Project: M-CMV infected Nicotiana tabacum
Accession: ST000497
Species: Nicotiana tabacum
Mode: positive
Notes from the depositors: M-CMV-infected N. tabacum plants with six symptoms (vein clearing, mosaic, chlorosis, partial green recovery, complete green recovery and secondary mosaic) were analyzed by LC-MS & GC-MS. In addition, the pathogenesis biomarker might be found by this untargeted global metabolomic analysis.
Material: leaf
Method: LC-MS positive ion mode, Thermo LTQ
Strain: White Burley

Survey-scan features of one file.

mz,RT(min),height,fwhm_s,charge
610.4,2.90,1.3e4,3,-
592.8,2.90,1.3e4,5,-
331.3,2.90,1.3e4,3,-
330.3,2.90,1.3e4,3,-
527.3,2.90,1.3e4,3,-
341.3,2.90,1.2e4,2,-
402.2,2.90,1.2e4,8,-
399.4,2.91,1.6e4,3,-
451.4,2.91,1.6e4,2,-
217.2,2.92,5.3e4,2,-
321.2,2.92,4.8e4,2,1
518.2,2.92,2.8e4,2,-
519.2,2.92,1.6e4,3,-
574.2,2.92,1.4e4,2,-
506.2,2.92,1.3e4,3,1
343.4,2.93,4.2e4,2,1
303.5,2.93,2.8e4,6,-
579.4,2.93,1.9e4,2,-
240.1,2.93,1.7e4,3,-
573.4,2.93,1.3e4,3,-
324.3,2.93,1.3e4,7,-
616.5,2.93,1.2e4,5,-
274.3,2.93,2.1e4,2,-
462.2,2.93,1.7e4,6,-
659.4,2.93,1.7e4,5,1
232.1,2.93,1.5e4,8,-
463.2,2.93,1.3e4,3,-
436.2,2.93,1.3e4,3,-
448.3,2.94,1.6e4,2,-
346.2,2.94,1.6e4,2,-
672.2,2.95,1.2e4,4,-
365.2,2.96,5.1e4,2,1
409.3,2.96,4.5e4,2,-
690.2,2.96,3.4e4,2,1
536.1,2.96,2.9e4,2,-
360.2,2.96,2.8e4,2,-
758.4,2.96,2.2e4,2,1
370.5,2.96,2.0e4,2,-
212.2,2.96,1.7e4,4,-
364.3,2.96,1.8e4,2,-
